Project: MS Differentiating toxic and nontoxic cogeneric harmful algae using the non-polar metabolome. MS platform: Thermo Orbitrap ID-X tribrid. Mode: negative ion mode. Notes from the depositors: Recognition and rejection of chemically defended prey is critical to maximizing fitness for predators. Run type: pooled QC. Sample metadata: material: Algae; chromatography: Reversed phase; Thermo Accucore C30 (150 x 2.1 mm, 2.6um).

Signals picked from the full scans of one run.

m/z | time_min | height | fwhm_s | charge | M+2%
668.511 | 2.99 | 3.4e5 | 4 | 1 | -
926.601 | 2.99 | 1.1e5 | 3 | - | -
1609.992 | 3.00 | 2.6e5 | 3 | 1 | -
856.485 | 3.00 | 2.2e5 | 4 | 1 | -
793.490 | 3.00 | 2.0e5 | 4 | 1 | 39
553.449 | 3.00 | 1.8e5 | 5 | - | -
691.479 | 3.00 | 1.4e5 | 5 | 1 | -
465.396 | 3.01 | 5.0e5 | 6 | 1 | -
695.510 | 3.01 | 4.8e5 | 6 | 1 | -
618.458 | 3.01 | 3.9e5 | 4 | 1 | -
346.177 | 3.01 | 2.0e5 | 3 | - | -
828.518 | 3.01 | 1.8e5 | 4 | 1 | -
580.502 | 3.01 | 1.7e5 | 8 | - | -
1824.079 | 3.01 | 1.6e5 | 3 | 1 | 68
197.808 | 3.01 | 6.4e5 | 2 | - | -
1732.014 | 3.01 | 5.8e5 | 3 | 1 | 78
1631.981 | 3.01 | 4.2e5 | 3 | 1 | -
940.513 | 3.01 | 3.9e5 | 3 | 1 | -
741.495 | 3.01 | 2.7e5 | 7 | - | -
170.833 | 3.01 | 2.5e5 | 3 | - | -
568.502 | 3.01 | 1.9e5 | 3 | - | -
836.505 | 3.01 | 1.8e5 | 3 | - | -
651.484 | 3.01 | 1.6e5 | 5 | - | -
589.447 | 3.01 | 1.3e5 | 3 | - | -
954.216 | 3.01 | 1.3e5 | 3 | - | -
953.214 | 3.01 | 1.1e5 | 4 | - | -
301.217 | 3.01 | 1.1e5 | 3 | - | -
851.495 | 3.02 | 5.2e5 | 4 | 1 | 22
383.353 | 3.02 | 3.2e5 | 6 | - | -
199.805 | 3.02 | 3.0e5 | 3 | - | -
941.517 | 3.02 | 1.9e5 | 3 | - | -
835.501 | 3.02 | 1.9e5 | 4 | - | -
1005.502 | 3.02 | 1.7e5 | 4 | 1 | -
168.836 | 3.02 | 1.5e5 | 3 | - | -
539.506 | 3.02 | 1.4e5 | 3 | - | -
629.455 | 3.02 | 1.4e5 | 6 | - | -
195.811 | 3.03 | 4.3e5 | 3 | - | -
1531.950 | 3.03 | 3.1e5 | 3 | 1 | -
1771.113 | 3.03 | 1.7e5 | 3 | 1 | 70
1870.135 | 3.03 | 1.1e5 | 2 | - | -
967.665 | 3.05 | 1.6e5 | 6 | 1 | -
771.484 | 3.05 | 1.3e5 | 3 | - | -
805.439 | 3.05 | 1.2e5 | 3 | - | -
861.593 | 3.05 | 1.2e5 | 4 | - | -
897.570 | 3.06 | 2.2e5 | 7 | 1 | -
837.585 | 3.07 | 4.1e5 | 4 | 1 | -
802.548 | 3.07 | 2.7e5 | 4 | 1 | -
740.451 | 3.07 | 1.6e5 | 5 | - | -
1044.604 | 3.07 | 1.4e5 | 3 | - | -
958.566 | 3.07 | 1.2e5 | 2 | - | -
505.333 | 3.08 | 4.5e5 | 4 | 1 | -
764.436 | 3.08 | 3.9e5 | 3 | 1 | 38
781.478 | 3.08 | 3.4e5 | 3 | 1 | -
931.688 | 3.08 | 3.4e5 | 4 | 1 | -
883.483 | 3.08 | 2.3e5 | 3 | 1 | -
797.451 | 3.08 | 1.5e5 | 3 | - | -
619.436 | 3.08 | 1.4e5 | 3 | - | -
497.422 | 3.08 | 1.4e5 | 12 | - | -
1072.520 | 3.08 | 1.2e5 | 3 | - | -
765.625 | 3.08 | 1.1e5 | 4 | - | -
929.473 | 3.08 | 1.1e5 | 2 | - | -
469.030 | 3.08 | 1.1e5 | 15 | - | -
771.444 | 3.08 | 1.1e5 | 2 | - | -
816.481 | 3.09 | 5.6e5 | 3 | 1 | -
567.499 | 3.09 | 4.8e5 | 8 | - | -
479.448 | 3.09 | 4.4e5 | 4 | 1 | -
439.380 | 3.09 | 4.2e5 | 13 | - | -
704.495 | 3.09 | 3.5e5 | 3 | 1 | -
479.411 | 3.09 | 3.0e5 | 12 | 1 | -
792.473 | 3.09 | 2.4e5 | 3 | - | -
725.438 | 3.09 | 2.1e5 | 3 | 1 | -
641.463 | 3.09 | 1.8e5 | 6 | - | -
1687.093 | 3.09 | 1.6e5 | 3 | 1 | -
159.975 | 3.09 | 1.6e5 | 2 | - | -
792.514 | 3.09 | 1.6e5 | 8 | - | -
715.455 | 3.09 | 1.4e5 | 3 | - | -
832.476 | 3.09 | 1.4e5 | 5 | - | -
805.466 | 3.09 | 1.4e5 | 2 | - | -
605.397 | 3.09 | 1.3e5 | 3 | - | -
1212.917 | 3.09 | 1.2e5 | 6 | - | -
387.026 | 3.09 | 1.2e5 | 4 | - | -
550.413 | 3.09 | 1.1e5 | 3 | - | -
855.595 | 3.10 | 1.8e5 | 5 | 1 | -
702.472 | 3.10 | 1.8e5 | 3 | - | -
502.355 | 3.10 | 1.5e5 | 5 | - | -
405.017 | 3.10 | 1.5e5 | 15 | - | -
691.588 | 3.10 | 1.3e5 | 11 | - | -
323.013 | 3.10 | 1.2e5 | 13 | - | -
951.549 | 3.10 | 1.2e5 | 3 | - | -
937.534 | 3.10 | 1.1e5 | 3 | - | -
669.404 | 3.11 | 5.5e5 | 4 | 1 | -
858.501 | 3.11 | 4.3e5 | 3 | 1 | -
1543.056 | 3.11 | 4.0e5 | 3 | 1 | 54
863.200 | 3.11 | 3.5e5 | 6 | 1 | 53
896.517 | 3.11 | 2.6e5 | 3 | 1 | -
648.484 | 3.11 | 1.4e5 | 3 | - | -
953.494 | 3.11 | 1.3e5 | 2 | - | -
744.460 | 3.11 | 1.1e5 | 4 | - | -
760.454 | 3.12 | 6.0e5 | 4 | 1 | 18
1673.098 | 3.12 | 5.5e5 | 4 | 1 | 61
788.486 | 3.12 | 5.3e5 | 4 | - | -
481.463 | 3.12 | 2.4e5 | 3 | - | -
669.452 | 3.12 | 2.3e5 | 5 | 1 | -
703.456 | 3.12 | 2.3e5 | 6 | 1 | -
283.265 | 3.12 | 2.2e5 | 4 | - | -
791.511 | 3.12 | 2.2e5 | 8 | - | -
664.451 | 3.12 | 1.7e5 | 7 | - | -
1593.020 | 3.12 | 1.6e5 | 2 | - | -
795.506 | 3.12 | 1.5e5 | 3 | 1 | -
729.470 | 3.12 | 1.4e5 | 7 | - | -
471.400 | 3.12 | 1.3e5 | 3 | - | -
750.514 | 3.12 | 1.2e5 | 5 | - | -
897.642 | 3.12 | 1.2e5 | 4 | - | -
351.008 | 3.12 | 1.2e5 | 4 | - | -
391.001 | 3.12 | 1.1e5 | 13 | - | -
1253.773 | 3.13 | 1.6e5 | 4 | 1 | -
944.573 | 3.13 | 1.3e5 | 5 | - | -
740.458 | 3.13 | 2.8e5 | 4 | - | -
700.492 | 3.13 | 1.2e5 | 6 | - | -
730.475 | 3.13 | 1.2e5 | 6 | - | -
987.549 | 3.13 | 1.1e5 | 5 | - | -
768.527 | 3.14 | 4.4e5 | 4 | 1 | -
662.446 | 3.14 | 2.1e5 | 4 | - | -
663.557 | 3.14 | 1.1e5 | 21 | - | -
615.462 | 3.15 | 4.7e5 | 2 | 1 | -
741.471 | 3.15 | 4.5e5 | 4 | 1 | -
763.389 | 3.15 | 1.9e5 | 3 | - | -
1031.595 | 3.15 | 1.5e5 | 3 | - | -
939.530 | 3.16 | 6.4e5 | 4 | 1 | 20
1559.981 | 3.16 | 6.0e5 | 3 | 1 | 61
397.369 | 3.16 | 3.3e5 | 4 | 1 | -
651.557 | 3.16 | 3.2e5 | 9 | 1 | -
1055.595 | 3.16 | 3.0e5 | 4 | 1 | -
574.414 | 3.16 | 3.0e5 | 3 | 1 | -
673.468 | 3.16 | 2.7e5 | 10 | 1 | -
696.542 | 3.16 | 2.4e5 | 5 | 1 | -
551.469 | 3.16 | 1.7e5 | 6 | 1 | -
231.932 | 3.16 | 1.7e5 | 3 | - | -
791.501 | 3.16 | 1.6e5 | 4 | - | -
511.438 | 3.16 | 1.3e5 | 6 | - | -
172.830 | 3.16 | 1.3e5 | 2 | - | -
735.578 | 3.16 | 1.3e5 | 5 | - | -
677.572 | 3.16 | 1.2e5 | 6 | - | -
1595.054 | 3.16 | 1.2e5 | 2 | 1 | -
197.808 | 3.17 | 6.9e5 | 3 | - | -
195.811 | 3.17 | 5.7e5 | 2 | - | -
769.464 | 3.17 | 5.7e5 | 4 | 1 | -
766.547 | 3.17 | 5.7e5 | 4 | 1 | 16
741.495 | 3.17 | 5.2e5 | 5 | 1 | -
641.478 | 3.17 | 2.9e5 | 3 | 1 | -
549.490 | 3.17 | 2.6e5 | 9 | 1 | -
493.427 | 3.17 | 2.5e5 | 5 | 1 | -
607.530 | 3.17 | 2.5e5 | 8 | - | -
692.422 | 3.17 | 2.5e5 | 3 | - | -
680.511 | 3.17 | 2.2e5 | 4 | 1 | -
950.529 | 3.17 | 2.1e5 | 3 | - | -
665.572 | 3.17 | 2.0e5 | 4 | 1 | -
563.504 | 3.17 | 1.8e5 | 6 | - | -
707.583 | 3.17 | 1.8e5 | 5 | 1 | -
411.384 | 3.17 | 1.8e5 | 4 | - | -
1253.824 | 3.17 | 1.7e5 | 2 | - | -
728.459 | 3.17 | 1.7e5 | 3 | - | -
409.311 | 3.17 | 1.6e5 | 3 | - | -
168.836 | 3.17 | 1.4e5 | 2 | - | -
423.384 | 3.17 | 1.4e5 | 4 | - | -
495.370 | 3.17 | 1.3e5 | 3 | - | -
1131.667 | 3.17 | 1.3e5 | 3 | - | -
715.479 | 3.17 | 1.2e5 | 5 | - | -
665.463 | 3.18 | 5.8e5 | 4 | 1 | -
831.455 | 3.18 | 5.3e5 | 3 | 1 | -
1527.942 | 3.18 | 4.3e5 | 3 | 1 | 40
199.805 | 3.18 | 3.7e5 | 3 | - | -
711.505 | 3.18 | 3.6e5 | 5 | 1 | -
686.477 | 3.18 | 3.5e5 | 3 | 1 | 38
453.395 | 3.18 | 3.5e5 | 4 | 1 | -
170.833 | 3.18 | 2.5e5 | 2 | - | -
767.469 | 3.18 | 2.1e5 | 4 | - | -
879.503 | 3.18 | 2.1e5 | 4 | 1 | -
299.099 | 3.18 | 1.9e5 | 6 | - | -
911.586 | 3.18 | 1.2e5 | 3 | - | -
863.498 | 3.18 | 1.1e5 | 8 | - | -
839.564 | 3.19 | 4.2e5 | 7 | 1 | -
1535.981 | 3.19 | 3.9e5 | 2 | 1 | 64
1143.633 | 3.19 | 3.4e5 | 4 | 1 | 21
807.482 | 3.19 | 3.0e5 | 3 | 1 | 30
955.564 | 3.19 | 2.1e5 | 4 | 1 | -
650.500 | 3.19 | 1.6e5 | 4 | 1 | -
887.532 | 3.19 | 1.6e5 | 3 | 1 | -
600.430 | 3.19 | 1.5e5 | 5 | - | -
485.433 | 3.19 | 1.4e5 | 3 | - | -
440.383 | 3.19 | 1.4e5 | 18 | - | -
638.544 | 3.19 | 1.1e5 | 5 | - | -
605.551 | 3.19 | 1.1e5 | 4 | 1 | -
605.515 | 3.19 | 1.1e5 | 4 | - | -
885.499 | 3.20 | 3.9e5 | 3 | 1 | 19
981.580 | 3.20 | 2.1e5 | 4 | 1 | -
387.097 | 3.20 | 1.2e5 | 4 | - | -
656.466 | 3.20 | 1.1e5 | 2 | - | -
240.060 | 3.21 | 3.8e5 | 4 | - | -
766.483 | 3.21 | 3.2e5 | 3 | - | -
1635.065 | 3.21 | 2.7e5 | 3 | 1 | 55
165.041 | 3.21 | 2.6e5 | 4 | - | -
314.078 | 3.21 | 1.9e5 | 4 | - | -
856.560 | 3.21 | 1.4e5 | 5 | - | -
223.029 | 3.22 | 6.1e5 | 4 | - | -
1689.109 | 3.22 | 3.6e5 | 3 | 1 | 62
765.480 | 3.22 | 2.8e5 | 2 | - | -
945.203 | 3.22 | 1.9e5 | 3 | 1 | -
423.007 | 3.22 | 1.1e5 | 13 | - | -
1915.199 | 3.23 | 2.7e5 | 3 | 1 | 55
931.688 | 3.23 | 1.2e5 | 2 | 1 | -
906.567 | 3.24 | 3.7e5 | 4 | 1 | 41
607.567 | 3.24 | 1.4e5 | 9 | - | -
772.558 | 3.24 | 1.2e5 | 4 | 1 | -
984.583 | 3.25 | 5.1e5 | 4 | 1 | 31
355.019 | 3.25 | 1.2e5 | 8 | - | -
459.327 | 3.25 | 1.2e5 | 4 | - | -
649.468 | 3.25 | 1.1e5 | 4 | - | -
173.436 | 3.25 | 2.1e5 | 15 | - | -
857.567 | 3.25 | 1.8e5 | 2 | - | -
828.548 | 3.25 | 1.3e5 | 3 | - | -
731.558 | 3.25 | 1.1e5 | 4 | - | -
818.496 | 3.26 | 4.8e5 | 3 | 1 | 22
753.472 | 3.26 | 1.5e5 | 7 | 1 | -
791.488 | 3.27 | 3.2e5 | 6 | 1 | -
644.474 | 3.27 | 2.0e5 | 4 | 1 | -
743.511 | 3.28 | 2.1e5 | 7 | 1 | -
691.456 | 3.28 | 1.6e5 | 6 | 1 | -
806.536 | 3.29 | 4.9e5 | 6 | 1 | 35
1003.564 | 3.29 | 2.1e5 | 3 | - | -
975.533 | 3.29 | 2.1e5 | 3 | - | -
718.511 | 3.30 | 5.6e5 | 6 | 1 | 10
756.542 | 3.30 | 2.8e5 | 4 | - | -
1639.093 | 3.30 | 2.8e5 | 3 | 1 | 56
790.548 | 3.30 | 2.6e5 | 4 | - | -
840.502 | 3.30 | 2.2e5 | 6 | - | -
811.465 | 3.30 | 1.6e5 | 6 | 1 | -
886.557 | 3.30 | 1.2e5 | 7 | - | -
1657.122 | 3.30 | 1.1e5 | 4 | 1 | -
650.500 | 3.31 | 1.7e5 | 4 | 1 | -
716.532 | 3.32 | 6.7e5 | 4 | 1 | -
1422.993 | 3.32 | 3.4e5 | 4 | 1 | 46
839.498 | 3.33 | 4.0e5 | 6 | - | -
651.426 | 3.33 | 2.0e5 | 4 | 1 | -
760.558 | 3.33 | 1.9e5 | 5 | 1 | -
779.487 | 3.33 | 1.7e5 | 4 | 1 | -
860.590 | 3.33 | 1.5e5 | 3 | - | -
831.537 | 3.33 | 1.4e5 | 6 | 1 | -
922.561 | 3.34 | 4.2e5 | 4 | 1 | 19
695.433 | 3.34 | 3.8e5 | 4 | 1 | -
853.580 | 3.35 | 3.0e5 | 4 | 1 | 16
634.505 | 3.35 | 1.8e5 | 4 | 1 | -
1028.234 | 3.35 | 1.7e5 | 2 | 1 | -
665.463 | 3.35 | 1.4e5 | 5 | - | -
1027.233 | 3.35 | 1.4e5 | 4 | - | -
789.495 | 3.36 | 4.2e5 | 4 | 1 | -
821.553 | 3.36 | 3.2e5 | 4 | 1 | -
748.498 | 3.36 | 2.6e5 | 3 | - | -
649.480 | 3.36 | 1.9e5 | 6 | 1 | -
890.600 | 3.36 | 1.5e5 | 3 | 1 | -
276.992 | 3.36 | 1.2e5 | 9 | - | -
653.572 | 3.36 | 1.1e5 | 8 | - | -
955.564 | 3.36 | 5.3e5 | 4 | 1 | 21
985.519 | 3.36 | 2.6e5 | 4 | 1 | -
670.482 | 3.36 | 2.0e5 | 3 | 1 | -
794.488 | 3.36 | 1.4e5 | 3 | - | -
999.535 | 3.36 | 1.1e5 | 3 | - | -
1559.065 | 3.36 | 1.1e5 | 2 | 1 | -
691.479 | 3.37 | 4.8e5 | 7 | 1 | -
693.495 | 3.37 | 2.6e5 | 5 | 1 | -
1095.633 | 3.37 | 2.0e5 | 3 | 1 | -
1001.514 | 3.37 | 1.8e5 | 4 | 1 | -
259.002 | 3.37 | 1.3e5 | 10 | - | -
308.998 | 3.37 | 1.2e5 | 11 | - | -
755.487 | 3.37 | 1.1e5 | 3 | - | -
819.538 | 3.38 | 3.3e5 | 4 | 1 | -
643.479 | 3.38 | 3.1e5 | 4 | 1 | -
675.484 | 3.38 | 1.4e5 | 8 | - | -
1576.009 | 3.38 | 1.4e5 | 2 | 1 | -
291.008 | 3.38 | 1.3e5 | 9 | - | -
725.500 | 3.38 | 1.2e5 | 8 | 1 | -
981.580 | 3.39 | 5.3e5 | 4 | 1 | 23
842.579 | 3.39 | 4.6e5 | 6 | 1 | 15
1183.909 | 3.39 | 4.2e5 | 3 | 1 | -
855.488 | 3.39 | 4.1e5 | 4 | 1 | 19
581.515 | 3.39 | 3.6e5 | 9 | 1 | -
984.839 | 3.39 | 2.9e5 | 3 | 1 | -
800.486 | 3.39 | 2.7e5 | 5 | 1 | -
817.511 | 3.39 | 2.0e5 | 6 | - | -
637.541 | 3.39 | 2.0e5 | 9 | - | -
993.664 | 3.39 | 1.9e5 | 4 | 1 | -
625.422 | 3.39 | 1.4e5 | 5 | - | -
591.535 | 3.39 | 1.4e5 | 5 | - | -
791.543 | 3.39 | 1.2e5 | 4 | - | -
595.494 | 3.39 | 1.2e5 | 12 | - | -
649.541 | 3.39 | 1.2e5 | 9 | - | -
715.479 | 3.39 | 1.1e5 | 10 | - | -
827.786 | 3.40 | 5.3e5 | 4 | 1 | 31
458.397 | 3.40 | 3.0e5 | 4 | 1 | -
607.530 | 3.40 | 2.7e5 | 9 | 1 | -
652.479 | 3.40 | 1.9e5 | 4 | 1 | -
622.549 | 3.40 | 1.5e5 | 7 | - | -
707.583 | 3.40 | 1.5e5 | 9 | - | -
677.572 | 3.40 | 1.4e5 | 11 | - | -
551.506 | 3.40 | 1.3e5 | 5 | - | -
1624.049 | 3.40 | 1.2e5 | 2 | 1 | -
505.464 | 3.40 | 1.1e5 | 4 | - | -
651.484 | 3.41 | 5.2e5 | 5 | 1 | 16
949.535 | 3.41 | 3.3e5 | 4 | 1 | -
971.554 | 3.41 | 3.3e5 | 4 | 1 | -
773.500 | 3.41 | 3.0e5 | 4 | 1 | -
159.975 | 3.41 | 2.9e5 | 4 | - | -
509.395 | 3.41 | 2.8e5 | 4 | 1 | -
686.477 | 3.41 | 2.0e5 | 4 | 1 | 58
679.588 | 3.41 | 1.7e5 | 10 | - | -
156.981 | 3.41 | 1.4e5 | 4 | - | -
687.469 | 3.41 | 1.3e5 | 4 | - | -
619.530 | 3.41 | 1.2e5 | 7 | - | -
226.995 | 3.41 | 1.2e5 | 9 | - | -
689.463 | 3.42 | 3.0e5 | 4 | 1 | -
1010.854 | 3.42 | 2.4e5 | 3 | 1 | -
509.495 | 3.42 | 1.7e5 | 5 | 1 | -
1006.578 | 3.42 | 1.2e5 | 3 | - | -
664.516 | 3.43 | 5.5e5 | 3 | 1 | -
595.530 | 3.43 | 5.2e5 | 4 | 1 | -
861.585 | 3.43 | 4.5e5 | 4 | 1 | -
467.411 | 3.43 | 4.2e5 | 5 | 1 | -
621.546 | 3.43 | 3.1e5 | 6 | - | -
680.430 | 3.43 | 2.8e5 | 3 | 1 | 26
744.482 | 3.43 | 2.6e5 | 3 | 1 | -
878.600 | 3.43 | 2.4e5 | 4 | 1 | -
683.420 | 3.43 | 1.9e5 | 4 | - | -
792.563 | 3.43 | 1.7e5 | 6 | 1 | -
437.400 | 3.43 | 1.6e5 | 5 | 1 | -
654.487 | 3.43 | 1.6e5 | 3 | - | -
805.559 | 3.43 | 1.5e5 | 4 | - | -
533.389 | 3.43 | 1.4e5 | 3 | - | -
565.483 | 3.43 | 1.4e5 | 8 | - | -
293.176 | 3.43 | 1.3e5 | 9 | - | -
487.020 | 3.43 | 1.2e5 | 14 | - | -
1009.588 | 3.43 | 1.1e5 | 4 | - | -
565.520 | 3.44 | 6.3e5 | 5 | 1 | -
813.516 | 3.44 | 6.1e5 | 4 | 1 | 15
453.395 | 3.44 | 3.6e5 | 9 | 1 | -
602.446 | 3.44 | 2.5e5 | 3 | 1 | -
627.484 | 3.44 | 1.3e5 | 4 | - | -
535.474 | 3.44 | 1.3e5 | 8 | - | -
846.528 | 3.44 | 1.2e5 | 4 | - | -
769.562 | 3.44 | 1.1e5 | 3 | - | -
493.427 | 3.45 | 3.4e5 | 4 | 1 | -
792.527 | 3.45 | 3.4e5 | 3 | 1 | -
579.535 | 3.45 | 3.3e5 | 6 | 1 | -
197.808 | 3.45 | 2.6e5 | 2 | - | -
868.595 | 3.45 | 2.4e5 | 4 | 1 | -
933.502 | 3.45 | 2.2e5 | 3 | 1 | -
697.449 | 3.45 | 1.5e5 | 3 | - | -
170.833 | 3.45 | 1.2e5 | 2 | - | -
195.811 | 3.46 | 1.7e5 | 2 | - | -
870.546 | 3.46 | 1.4e5 | 2 | - | -
628.461 | 3.47 | 3.4e5 | 6 | - | -
1614.026 | 3.47 | 1.7e5 | 2 | - | -
1618.053 | 3.47 | 1.3e5 | 3 | - | -
807.538 | 3.47 | 1.2e5 | 3 | - | -
577.520 | 3.48 | 5.3e5 | 6 | 1 | -
1015.529 | 3.48 | 3.1e5 | 5 | 1 | -
609.546 | 3.48 | 2.0e5 | 7 | - | -
1632.005 | 3.49 | 5.9e5 | 5 | 1 | 56
1145.683 | 3.49 | 4.8e5 | 4 | 1 | 20
173.435 | 3.49 | 1.9e5 | 20 | - | -
759.491 | 3.49 | 1.7e5 | 4 | - | -
1403.971 | 3.49 | 1.5e5 | 4 | 1 | -
791.419 | 3.49 | 1.2e5 | 3 | - | -
173.436 | 3.50 | 2.4e5 | 6 | - | -
771.546 | 3.50 | 1.8e5 | 5 | - | -
809.490 | 3.50 | 1.6e5 | 4 | 1 | -
1600.045 | 3.50 | 1.6e5 | 4 | 1 | 99
649.577 | 3.50 | 1.5e5 | 6 | - | -
225.008 | 3.50 | 1.5e5 | 6 | - | -
1437.982 | 3.50 | 1.4e5 | 3 | 1 | -
629.465 | 3.50 | 1.4e5 | 6 | - | -
1538.052 | 3.50 | 1.2e5 | 4 | - | -
673.468 | 3.50 | 1.1e5 | 8 | - | -
813.481 | 3.51 | 3.5e5 | 5 | 1 | -
730.475 | 3.51 | 3.1e5 | 4 | 1 | 18
1553.956 | 3.51 | 2.3e5 | 6 | 1 | -
1161.892 | 3.51 | 2.0e5 | 5 | - | -
848.520 | 3.51 | 1.7e5 | 3 | 1 | -
721.450 | 3.51 | 1.6e5 | 4 | - | -
1513.995 | 3.51 | 1.5e5 | 2 | 1 | -
831.473 | 3.51 | 1.3e5 | 3 | - | -
748.514 | 3.51 | 1.3e5 | 6 | 1 | -
724.573 | 3.51 | 1.2e5 | 4 | - | -
1237.779 | 3.51 | 1.2e5 | 3 | - | -
1632.072 | 3.51 | 1.1e5 | 3 | 1 | -
705.471 | 3.52 | 3.4e5 | 4 | 1 | -
999.498 | 3.52 | 2.7e5 | 3 | 1 | -
849.585 | 3.52 | 2.2e5 | 5 | - | -
640.461 | 3.52 | 2.0e5 | 6 | 1 | -
231.932 | 3.52 | 1.6e5 | 12 | - | -
1027.566 | 3.52 | 1.2e5 | 2 | - | -
